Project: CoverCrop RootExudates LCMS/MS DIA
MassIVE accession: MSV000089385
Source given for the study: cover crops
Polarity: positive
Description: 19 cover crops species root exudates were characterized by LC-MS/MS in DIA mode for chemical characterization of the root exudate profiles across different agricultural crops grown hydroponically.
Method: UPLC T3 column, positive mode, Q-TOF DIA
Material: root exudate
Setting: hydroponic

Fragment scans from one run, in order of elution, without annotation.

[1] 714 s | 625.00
201.0464 ... 1591
279.0936 ... 1610
283.2636 ... 1279
494.5663 ... 2761
554.3698 ... 2581
554.8727 ... 1406
559.1309 ... 10000
560.1317 ... 4763
561.1298 ... 3252
562.1301 ... 1055

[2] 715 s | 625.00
201.0467 ... 2549
279.0937 ... 2542
367.1902 ... 1617
494.5658 ... 3318
523.3599 ... 1635
554.3695 ... 3525
554.8713 ... 2125
559.1311 ... 10000
560.1312 ... 4631
561.1293 ... 3281

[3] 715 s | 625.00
201.0466 ... 4116
279.0932 ... 3806
367.1888 ... 2939
494.5652 ... 4233
554.3693 ... 5332
554.8714 ... 2944
559.1302 ... 10000
560.1310 ... 4685
561.1295 ... 3464
594.4457 ... 2399

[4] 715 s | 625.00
201.0466 ... 6978
279.0938 ... 7886
367.1895 ... 5879
494.5662 ... 5264
517.3357 ... 3760
554.3705 ... 8643
554.8721 ... 4456
559.1310 ... 10000
560.1310 ... 5063
594.4449 ... 6299

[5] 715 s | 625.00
100.0761 ... 4324
201.0462 ... 8877
279.0934 ... 8369
367.1891 ... 8647
494.5663 ... 4771
517.3357 ... 4241
554.3698 ... 9849
554.8716 ... 5566
559.1318 ... 6328
594.4442 ... 10000

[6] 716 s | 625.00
100.0759 ... 4050
201.0463 ... 7451
279.0937 ... 8081
283.2632 ... 4893
367.1891 ... 7847
517.3362 ... 3894
554.3698 ... 6841
554.8709 ... 3711
594.4443 ... 10000
610.5751 ... 5259

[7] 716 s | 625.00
100.0754 ... 3477
201.0463 ... 6387
279.0927 ... 6123
283.2635 ... 6606
310.3099 ... 4558
367.1891 ... 8193
554.3702 ... 5259
594.4437 ... 10000
610.5754 ... 8525
611.5795 ... 3137

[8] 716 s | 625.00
100.0761 ... 3801
201.0464 ... 5386
279.0933 ... 5781
283.2632 ... 6982
310.3105 ... 6030
367.1887 ... 7485
554.3688 ... 4048
594.4442 ... 9604
610.5756 ... 10000
611.5794 ... 3989

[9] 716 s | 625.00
135.1169 ... 3726
201.0460 ... 4993
275.2735 ... 3662
279.0936 ... 5000
283.2635 ... 6582
310.3107 ... 6470
367.1886 ... 7500
594.4448 ... 7598
610.5756 ... 10000
611.5803 ... 3831

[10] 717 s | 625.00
97.1013 ... 4060
135.1167 ... 4272
201.0463 ... 5103
275.2738 ... 3987
279.0932 ... 4851
283.2632 ... 5967
310.3099 ... 7280
367.1886 ... 8872
594.4445 ... 6387
610.5760 ... 10000

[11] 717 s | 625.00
97.1015 ... 4087
135.1168 ... 4316
201.0465 ... 5347
275.2736 ... 4465
279.0938 ... 5259
283.2637 ... 5405
310.3107 ... 7700
367.1891 ... 10000
594.4453 ... 4910
610.5767 ... 9272

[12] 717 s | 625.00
100.0758 ... 3357
121.1010 ... 3230
135.1168 ... 3472
201.0463 ... 4836
275.2733 ... 3174
279.0933 ... 4939
283.2632 ... 3979
310.3100 ... 5425
367.1888 ... 10000
610.5760 ... 6636

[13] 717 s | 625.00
97.1013 ... 2395
100.0757 ... 2646
201.0466 ... 4739
279.0934 ... 4409
283.2636 ... 2812
310.3105 ... 4119
367.1888 ... 10000
559.4167 ... 2354
603.4418 ... 2683
610.5754 ... 4602

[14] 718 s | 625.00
100.0754 ... 2240
201.0466 ... 5000
279.0936 ... 4968
310.3103 ... 2289
367.1889 ... 10000
427.3385 ... 2734
515.3901 ... 2445
559.4163 ... 2656
603.4429 ... 2493
610.5764 ... 3293

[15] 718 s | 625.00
100.0755 ... 1967
201.0458 ... 4050
279.0932 ... 4426
367.1881 ... 10000
427.3387 ... 3167
471.3636 ... 3025
515.3901 ... 3015
559.4162 ... 2998
603.4431 ... 2554
610.5752 ... 2073

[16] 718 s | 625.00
100.0757 ... 1749
201.0463 ... 4231
279.0932 ... 3862
367.1887 ... 10000
383.3129 ... 2103
427.3385 ... 3638
471.3641 ... 3157
515.3908 ... 3140
559.4168 ... 2542
603.4435 ... 1837

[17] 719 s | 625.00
100.0762 ... 2010
201.0461 ... 4265
279.0938 ... 4412
367.1883 ... 10000
383.3131 ... 2307
427.3381 ... 4417
471.3639 ... 4297
515.3904 ... 3411
549.4879 ... 1759
559.4167 ... 2361

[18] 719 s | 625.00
100.0758 ... 1646
201.0464 ... 3767
279.0934 ... 3962
367.1881 ... 10000
383.3126 ... 1748
427.3382 ... 4314
471.3643 ... 4407
515.3907 ... 3213
549.4869 ... 1718
559.4155 ... 1830

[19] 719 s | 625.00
100.0757 ... 1531
201.0465 ... 3486
279.0935 ... 3188
367.1888 ... 10000
368.1920 ... 1587
383.3131 ... 1288
427.3387 ... 3567
471.3653 ... 3997
515.3912 ... 2717
549.4878 ... 1715

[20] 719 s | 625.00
100.0759 ... 1716
201.0467 ... 3494
279.0937 ... 3369
367.1885 ... 10000
368.1920 ... 1544
372.1443 ... 1453
427.3383 ... 3069
471.3653 ... 3184
515.3912 ... 2175
549.4869 ... 2118

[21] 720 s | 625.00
100.0756 ... 1509
201.0470 ... 3289
279.0933 ... 2993
283.2626 ... 1301
367.1891 ... 10000
368.1915 ... 1375
372.1457 ... 1243
427.3389 ... 2229
471.3646 ... 2346
549.4880 ... 2142

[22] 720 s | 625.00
100.0756 ... 1469
201.0464 ... 3469
279.0927 ... 3262
283.2633 ... 1354
284.2943 ... 1885
367.1882 ... 10000
368.1922 ... 1553
427.3385 ... 1521
471.3654 ... 1471
549.4872 ... 2152

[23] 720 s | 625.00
100.0760 ... 1533
124.0876 ... 1098
142.9385 ... 1058
201.0462 ... 3198
279.0935 ... 3342
284.2950 ... 4294
367.1891 ... 10000
368.1928 ... 1418
443.3329 ... 1068
549.4878 ... 2507

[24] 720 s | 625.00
100.0761 ... 1453
124.0869 ... 1066
142.9392 ... 1204
201.0464 ... 3164
279.0934 ... 3152
284.2949 ... 8325
285.2990 ... 1455
367.1888 ... 10000
368.1929 ... 1437
549.4869 ... 2666

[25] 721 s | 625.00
100.0756 ... 542
142.9389 ... 563
201.0468 ... 1830
279.0936 ... 1929
284.2949 ... 10000
285.2983 ... 1921
367.1890 ... 3916
368.1926 ... 539
443.3328 ... 492
549.4873 ... 1292

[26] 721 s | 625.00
100.0763 ... 442
142.9394 ... 387
201.0469 ... 1036
279.0937 ... 932
284.2950 ... 10000
285.2985 ... 1981
367.1890 ... 3262
368.1917 ... 441
448.2115 ... 377
549.4875 ... 1060

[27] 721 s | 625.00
100.0764 ... 365
201.0466 ... 867
279.0943 ... 803
284.2953 ... 10000
285.2987 ... 1899
367.1894 ... 2612
368.1937 ... 394
448.2119 ... 327
549.4882 ... 934
550.4920 ... 313

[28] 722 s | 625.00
100.0758 ... 377
201.0461 ... 737
279.0934 ... 716
284.2950 ... 10000
285.2984 ... 1968
367.1889 ... 2439
368.1929 ... 352
448.2102 ... 305
549.4877 ... 912
583.3908 ... 324

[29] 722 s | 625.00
100.0758 ... 364
201.0465 ... 836
279.0933 ... 824
284.2951 ... 10000
285.2986 ... 1873
367.1890 ... 2622
368.1940 ... 385
448.2108 ... 357
549.4879 ... 1063
550.4911 ... 342

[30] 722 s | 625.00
100.0760 ... 485
201.0464 ... 1050
279.0941 ... 987
284.2950 ... 10000
285.2982 ... 1831
367.1889 ... 3027
448.2107 ... 471
549.4873 ... 1465
550.4910 ... 484
583.3908 ... 479

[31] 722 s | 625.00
100.0757 ... 646
201.0470 ... 1273
279.0939 ... 1414
284.2950 ... 10000
285.2985 ... 1945
367.1891 ... 4336
448.2112 ... 755
549.4874 ... 2308
550.4902 ... 730
583.3905 ... 879

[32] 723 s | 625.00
201.0466 ... 2430
279.0935 ... 2352
284.2952 ... 10000
285.2980 ... 1602
367.1890 ... 6929
368.1933 ... 1047
448.2109 ... 1357
549.4879 ... 3787
550.4918 ... 1287
583.3909 ... 1543

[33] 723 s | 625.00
100.0761 ... 1519
201.0465 ... 3708
279.0936 ... 3430
284.2952 ... 7729
367.1893 ... 10000
368.1923 ... 1571
448.2111 ... 2198
549.4878 ... 5732
550.4910 ... 1981
583.3895 ... 2172

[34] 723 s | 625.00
100.0759 ... 1508
201.0466 ... 3511
279.0939 ... 3572
284.2949 ... 4119
367.1887 ... 10000
448.2103 ... 2360
549.4872 ... 6758
550.4911 ... 2102
583.3907 ... 2881
583.8943 ... 1807

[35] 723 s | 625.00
100.0758 ... 1652
201.0468 ... 3967
279.0934 ... 3801
284.2941 ... 1793
367.1891 ... 10000
448.2118 ... 2544
549.4875 ... 7539
550.4912 ... 2493
583.3907 ... 3240
583.8926 ... 1879

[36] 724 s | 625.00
100.0762 ... 1733
201.0466 ... 4036
279.0937 ... 3904
367.1889 ... 10000
368.1921 ... 1405
448.2101 ... 2471
549.4878 ... 7461
550.4915 ... 2668
583.3901 ... 3677
583.8936 ... 2170

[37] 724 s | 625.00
100.0763 ... 1865
124.0866 ... 1354
201.0468 ... 3992
279.0939 ... 3960
367.1893 ... 10000
448.2110 ... 3147
549.4869 ... 7915
550.4907 ... 2927
583.3917 ... 4231
583.8929 ... 2188

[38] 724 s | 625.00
100.0763 ... 1932
201.0467 ... 3667
279.0941 ... 3796
367.1891 ... 9888
368.1939 ... 1675
448.2110 ... 2842
549.4880 ... 10000
550.4912 ... 3279
583.3926 ... 4834
583.8939 ... 2656

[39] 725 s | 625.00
100.0759 ... 2020
201.0466 ... 4500
279.0939 ... 4185
367.1889 ... 9224
368.1927 ... 1445
448.2106 ... 3181
549.4877 ... 10000
550.4911 ... 3540
583.3916 ... 4941
583.8918 ... 2878

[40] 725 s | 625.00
100.0759 ... 1656
124.0867 ... 1255
201.0464 ... 3535
279.0941 ... 3850
367.1893 ... 8740
448.2112 ... 3201
549.4874 ... 10000
550.4913 ... 3457
583.3909 ... 5386
583.8923 ... 3086

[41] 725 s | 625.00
100.0762 ... 1654
124.0869 ... 1257
201.0461 ... 4360
279.0939 ... 4153
367.1889 ... 7812
448.2105 ... 3103
549.4871 ... 10000
550.4898 ... 3423
583.3914 ... 5352
583.8920 ... 3472

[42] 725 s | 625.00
100.0755 ... 1339
124.0869 ... 1301
201.0463 ... 3523
279.0936 ... 3291
367.1891 ... 6729
448.2103 ... 2729
549.4870 ... 10000
550.4906 ... 3340
583.3904 ... 5576
583.8925 ... 3481

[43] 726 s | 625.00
100.0759 ... 1442
201.0462 ... 3503
279.0934 ... 3250
367.1889 ... 6162
448.2102 ... 2734
549.4869 ... 10000
550.4906 ... 3411
583.3907 ... 5923
583.8937 ... 3530
584.3956 ... 1197

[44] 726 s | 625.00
100.0757 ... 1533
124.0880 ... 1181
201.0464 ... 3262
279.0941 ... 3457
367.1888 ... 5713
448.2110 ... 2695
549.4875 ... 10000
550.4904 ... 3694
583.3906 ... 5620
583.8931 ... 3254

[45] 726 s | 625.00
100.0762 ... 1239
201.0464 ... 2908
279.0942 ... 2917
367.1889 ... 5166
448.2102 ... 2817
549.4870 ... 10000
550.4895 ... 3123
583.3903 ... 5786
583.8933 ... 3577
584.3940 ... 1295

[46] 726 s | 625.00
100.0761 ... 1209
201.0462 ... 2773
279.0938 ... 2622
367.1889 ... 4678
448.2100 ... 2429
549.4872 ... 10000
550.4913 ... 3386
583.3908 ... 5957
583.8927 ... 3679
584.3946 ... 1310

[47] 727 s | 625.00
100.0759 ... 1302
201.0468 ... 3066
279.0931 ... 2798
367.1889 ... 4084
448.2103 ... 2690
549.4873 ... 10000
550.4908 ... 3684
583.3911 ... 5815
583.8922 ... 3413
584.3948 ... 1196

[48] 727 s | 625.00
100.0762 ... 1283
201.0466 ... 2355
279.0936 ... 2380
367.1884 ... 3884
448.2096 ... 2559
549.4871 ... 10000
550.4900 ... 3450
583.3904 ... 5728
583.8922 ... 3313
584.3937 ... 1361

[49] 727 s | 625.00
100.0759 ... 1154
201.0463 ... 2637
279.0931 ... 2458
367.1891 ... 3315
448.2104 ... 2495
549.4875 ... 10000
550.4895 ... 3252
583.3903 ... 5889
583.8934 ... 3555
584.3932 ... 1185

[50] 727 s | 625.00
100.0762 ... 1115
201.0467 ... 2578
279.0937 ... 2539
367.1890 ... 3015
448.2108 ... 2505
549.4869 ... 10000
550.4905 ... 3362
583.3901 ... 5503
583.8920 ... 3291
584.3940 ... 1184

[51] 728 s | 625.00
100.0758 ... 1087
201.0468 ... 2708
279.0938 ... 2460
367.1891 ... 2771
448.2103 ... 2247
549.4875 ... 10000
550.4901 ... 3325
583.3911 ... 5532
583.8928 ... 3286
584.3937 ... 1158

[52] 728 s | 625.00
100.0764 ... 1161
201.0466 ... 2639
279.0936 ... 2286
367.1893 ... 2325
448.2105 ... 2388
549.4873 ... 10000
550.4900 ... 3530
583.3914 ... 5903
583.8930 ... 3672
584.3945 ... 1132

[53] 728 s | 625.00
201.0464 ... 2377
279.0942 ... 2289
319.2996 ... 1271
367.1891 ... 2283
448.2101 ... 2438
549.4872 ... 10000
550.4896 ... 3481
583.3906 ... 5483
583.8922 ... 3293
584.3929 ... 1145

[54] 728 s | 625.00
95.0860 ... 1350
201.0469 ... 2422
279.0939 ... 2295
319.2997 ... 1665
367.1894 ... 1929
448.2101 ... 2283
549.4876 ... 10000
550.4908 ... 3379
583.3914 ... 5137
583.8924 ... 3015

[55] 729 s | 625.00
95.0861 ... 1576
201.0464 ... 2289
279.0938 ... 2198
319.2996 ... 2157
367.1891 ... 1655
448.2111 ... 2285
549.4877 ... 10000
550.4905 ... 3389
583.3910 ... 4939
583.8942 ... 2913

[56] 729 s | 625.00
201.0464 ... 2283
279.0937 ... 2294
319.2993 ... 2446
367.1887 ... 1541
448.2108 ... 2239
522.5973 ... 2476
549.4872 ... 10000
550.4904 ... 3701
583.3911 ... 4871
583.8920 ... 2876

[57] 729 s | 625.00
201.0463 ... 2284
279.0937 ... 2313
319.3003 ... 2164
448.2108 ... 2168
522.5968 ... 5249
523.6000 ... 1832
549.4877 ... 10000
550.4907 ... 3501
583.3909 ... 4695
583.8940 ... 2781

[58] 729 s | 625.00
201.0468 ... 2283
279.0941 ... 2312
283.2636 ... 1987
448.2101 ... 2130
522.5971 ... 9312
523.6005 ... 3298
549.4874 ... 10000
550.4909 ... 3665
583.3909 ... 4739
583.8923 ... 2783

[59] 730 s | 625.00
201.0468 ... 1616
279.0933 ... 1624
283.2630 ... 1415
448.2103 ... 1716
522.5964 ... 10000
523.6007 ... 3826
549.4872 ... 8438
550.4900 ... 2791
583.3908 ... 3801
583.8924 ... 2175

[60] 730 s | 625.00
201.0462 ... 1396
279.0939 ... 1370
448.2104 ... 1449
522.5967 ... 10000
523.5999 ... 3638
549.4868 ... 7046
550.4896 ... 2312
583.3904 ... 2898
583.8932 ... 1848
606.3932 ... 1616

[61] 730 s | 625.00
201.0465 ... 1398
279.0934 ... 1318
522.5967 ... 10000
523.6006 ... 3589
549.4869 ... 6772
550.4902 ... 2406
583.3907 ... 2695
583.8923 ... 1589
584.3869 ... 1295
606.3937 ... 2035

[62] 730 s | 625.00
279.0938 ... 1466
522.5970 ... 10000
523.5999 ... 3672
549.4871 ... 7607
550.4901 ... 2644
583.3907 ... 2734
583.8932 ... 1816
584.3853 ... 1580
606.3939 ... 3281
606.8952 ... 1890

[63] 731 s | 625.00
201.0461 ... 1718
522.5970 ... 10000
523.6008 ... 3579
549.4876 ... 8623
550.4911 ... 2993
583.3907 ... 3101
583.8932 ... 1976
584.3850 ... 2637
606.3945 ... 4424
606.8956 ... 2681

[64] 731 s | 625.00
522.5969 ... 9731
523.6006 ... 3630
549.4874 ... 10000
550.4900 ... 3689
583.3914 ... 3657
583.8925 ... 2014
584.3837 ... 3984
584.8831 ... 2002
606.3930 ... 5957
606.8952 ... 3569

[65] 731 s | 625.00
201.0468 ... 1986
522.5969 ... 7788
523.6000 ... 2627
549.4871 ... 10000
550.4906 ... 3469
583.3908 ... 3486
584.3827 ... 4988
584.8842 ... 2900
606.3939 ... 5864
606.8962 ... 3672

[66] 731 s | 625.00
522.5969 ... 6060
523.6007 ... 2166
549.4876 ... 10000
550.4908 ... 3647
562.3680 ... 2136
583.3905 ... 2959
584.3829 ... 5825
584.8835 ... 3408
606.3939 ... 5288
606.8959 ... 3359

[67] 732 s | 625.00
201.0468 ... 1863
522.5972 ... 4644
549.4873 ... 10000
550.4905 ... 3447
562.3674 ... 3003
583.3909 ... 2878
584.3824 ... 6387
584.8838 ... 3738
606.3937 ... 4380
606.8956 ... 2717

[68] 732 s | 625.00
283.2636 ... 2142
522.5968 ... 3787
549.4869 ... 10000
550.4907 ... 3467
562.3682 ... 3884
562.8701 ... 2228
583.3910 ... 2852
584.3823 ... 6484
584.8835 ... 3657
606.3945 ... 3040

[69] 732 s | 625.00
283.2639 ... 2260
311.2945 ... 2076
522.5968 ... 2898
549.4875 ... 10000
550.4906 ... 3599
562.3683 ... 5054
562.8698 ... 2773
583.3912 ... 2668
584.3820 ... 5791
584.8828 ... 3372

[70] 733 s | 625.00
311.2943 ... 1886
522.5967 ... 2247
540.3546 ... 2375
549.4874 ... 10000
550.4902 ... 3508
562.3682 ... 5391
562.8690 ... 3054
583.3904 ... 2211
584.3818 ... 4656
584.8833 ... 2688

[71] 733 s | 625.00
311.2947 ... 1746
540.3547 ... 3208
540.8566 ... 1764
549.4871 ... 10000
550.4908 ... 3450
562.3677 ... 5269
562.8694 ... 3035
583.3906 ... 2053
584.3827 ... 3264
584.8828 ... 1791

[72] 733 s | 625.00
201.0466 ... 2063
279.0938 ... 1980
540.3541 ... 4211
540.8566 ... 2556
549.4871 ... 10000
550.4910 ... 3735
562.3672 ... 5122
562.8695 ... 3010
583.3909 ... 2061
584.3826 ... 2576

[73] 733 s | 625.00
201.0472 ... 2025
279.0938 ... 1829
518.3427 ... 2001
540.3546 ... 4458
540.8562 ... 2576
549.4875 ... 10000
550.4910 ... 3608
562.3680 ... 4109
562.8689 ... 2211
583.3913 ... 1682

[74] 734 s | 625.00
201.0462 ... 1932
279.0939 ... 1991
518.3425 ... 2502
540.3557 ... 4961
540.8574 ... 2659
549.4876 ... 10000
550.4904 ... 3550
562.3680 ... 3081
562.8712 ... 1569
583.3922 ... 1860

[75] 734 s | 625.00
201.0468 ... 1855
279.0944 ... 1940
518.3423 ... 3113
518.8431 ... 1599
540.3547 ... 4233
540.8565 ... 2377
549.4875 ... 10000
550.4911 ... 3604
562.3680 ... 1901
583.3919 ... 1501

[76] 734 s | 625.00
201.0465 ... 1862
279.0938 ... 1700
496.3292 ... 1208
518.3420 ... 3450
518.8432 ... 1846
540.3549 ... 3413
540.8572 ... 1936
549.4877 ... 10000
550.4903 ... 3340
583.3913 ... 1316

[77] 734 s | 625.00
201.0465 ... 1838
279.0936 ... 1876
496.3289 ... 1603
518.3417 ... 3645
518.8438 ... 1830
540.3552 ... 2465
540.8566 ... 1311
549.4875 ... 10000
550.4908 ... 3467
583.3911 ... 1136

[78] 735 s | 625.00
201.0465 ... 1750
279.0942 ... 1667
496.3292 ... 2158
496.8307 ... 1042
518.3431 ... 3494
518.8444 ... 1799
540.3551 ... 1562
549.4882 ... 10000
550.4918 ... 3503
583.3914 ... 1073

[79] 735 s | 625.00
201.0463 ... 1759
279.0941 ... 1620
496.3280 ... 2407
496.8312 ... 1243
518.3417 ... 2849
518.8445 ... 1477
540.3553 ... 898
549.4875 ... 10000
550.4913 ... 3486
583.3925 ... 939

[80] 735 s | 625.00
100.0765 ... 881
201.0467 ... 1865
279.0941 ... 1827
474.3165 ... 988
496.3283 ... 2480
496.8316 ... 1416
518.3425 ... 2244
518.8438 ... 1061
549.4877 ... 10000
550.4913 ... 3687

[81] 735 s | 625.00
100.0762 ... 836
201.0467 ... 1870
279.0935 ... 1854
474.3149 ... 1202
496.3284 ... 2428
496.8313 ... 1199
518.3420 ... 1262
549.4877 ... 10000
550.4913 ... 3586
583.3912 ... 715

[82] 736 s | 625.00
100.0759 ... 803
201.0466 ... 2156
279.0934 ... 1953
474.3165 ... 1512
474.8184 ... 682
496.3289 ... 2009
496.8308 ... 1019
518.3424 ... 671
549.4879 ... 10000
550.4905 ... 3569

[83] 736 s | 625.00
100.0762 ... 839
201.0468 ... 2004
279.0936 ... 1843
471.2377 ... 761
474.3156 ... 1511
474.8172 ... 720
496.3291 ... 1519
496.8314 ... 728
549.4877 ... 10000
550.4914 ... 3608

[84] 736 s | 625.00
100.0761 ... 816
201.0466 ... 1748
279.0939 ... 1738
311.2948 ... 679
471.2359 ... 671
474.3159 ... 1445
474.8181 ... 715
496.3287 ... 1016
549.4876 ... 10000
550.4916 ... 3674

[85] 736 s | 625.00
100.0758 ... 808
124.0872 ... 685
201.0468 ... 1968
279.0934 ... 1873
311.2953 ... 741
452.3018 ... 676
471.2366 ... 945
474.3159 ... 1238
549.4875 ... 10000
550.4899 ... 3721

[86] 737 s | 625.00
100.0763 ... 811
201.0466 ... 1886
279.0937 ... 1790
311.2947 ... 715
452.3012 ... 615
471.2382 ... 892
474.3158 ... 991
549.4876 ... 10000
550.4901 ... 3411
575.5032 ... 644

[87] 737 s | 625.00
100.0759 ... 833
124.0867 ... 726
201.0469 ... 2147
279.0935 ... 1770
452.3030 ... 658
471.2363 ... 922
549.4880 ... 10000
550.4905 ... 3481
551.4955 ... 673
575.5038 ... 695

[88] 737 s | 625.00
100.0757 ... 799
124.0871 ... 593
201.0469 ... 2133
279.0936 ... 1960
311.2948 ... 653
443.3344 ... 632
471.2362 ... 927
549.4877 ... 10000
550.4913 ... 3618
575.5035 ... 670

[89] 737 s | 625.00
100.0762 ... 869
124.0868 ... 619
201.0467 ... 1898
279.0944 ... 1859
311.2951 ... 681
471.2366 ... 983
549.4877 ... 10000
550.4908 ... 3430
551.4955 ... 615
575.5038 ... 689

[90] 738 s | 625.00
100.0757 ... 909
124.0870 ... 623
201.0469 ... 2072
279.0933 ... 2236
311.2950 ... 597
443.3344 ... 601
471.2375 ... 977
549.4874 ... 10000
550.4904 ... 3672
575.5024 ... 757

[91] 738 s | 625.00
100.0763 ... 778
124.0871 ... 632
201.0466 ... 2234
279.0936 ... 2328
369.2966 ... 693
443.3339 ... 653
471.2364 ... 1035
549.4876 ... 10000
550.4903 ... 3491
575.5037 ... 817

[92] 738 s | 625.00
100.0761 ... 837
124.0866 ... 634
201.0468 ... 2128
279.0936 ... 1926
369.2984 ... 726
471.2356 ... 1078
549.4874 ... 10000
550.4916 ... 3865
575.5031 ... 980
608.4610 ... 695

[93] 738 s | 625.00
100.0757 ... 852
124.0875 ... 687
201.0461 ... 2029
279.0934 ... 2004
369.2974 ... 673
471.2365 ... 1136
549.4874 ... 10000
550.4902 ... 3457
575.5033 ... 1015
608.4595 ... 941

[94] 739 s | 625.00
100.0763 ... 826
201.0469 ... 2150
279.0939 ... 2150
369.2977 ... 737
471.2367 ... 1204
549.4880 ... 10000
550.4918 ... 3430
575.5040 ... 894
608.4606 ... 1027
612.4124 ... 759

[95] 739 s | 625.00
100.0756 ... 768
201.0469 ... 2014
279.0937 ... 2054
369.2976 ... 721
471.2368 ... 1270
549.4877 ... 10000
550.4913 ... 3433
575.5033 ... 970
608.4608 ... 1265
612.4115 ... 863

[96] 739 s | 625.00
100.0761 ... 925
201.0463 ... 2156
279.0935 ... 1971
369.2974 ... 793
471.2369 ... 1125
549.4872 ... 10000
550.4901 ... 3538
575.5027 ... 1039
608.4612 ... 1466
612.4109 ... 1005

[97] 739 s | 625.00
100.0759 ... 930
201.0465 ... 2279
279.0940 ... 2440
369.2970 ... 726
471.2367 ... 1209
549.4875 ... 10000
550.4911 ... 3513
575.5028 ... 1007
608.4614 ... 1262
612.4124 ... 1270

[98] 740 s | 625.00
201.0466 ... 2283
279.0937 ... 2125
369.2979 ... 842
471.2379 ... 1181
549.4876 ... 10000
550.4905 ... 3535
575.5028 ... 1196
608.4609 ... 989
612.4115 ... 1281
612.9143 ... 940

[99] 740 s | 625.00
100.0760 ... 897
201.0468 ... 2025
279.0941 ... 1967
369.2982 ... 822
471.2368 ... 1337
549.4877 ... 10000
550.4907 ... 3455
575.5034 ... 1099
612.4119 ... 1580
612.9136 ... 932

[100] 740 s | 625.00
100.0761 ... 1087
201.0466 ... 2405
279.0934 ... 2084
369.2977 ... 844
471.2373 ... 1293
549.4875 ... 10000
550.4913 ... 3560
575.5034 ... 1276
612.4122 ... 1713
612.9139 ... 1068
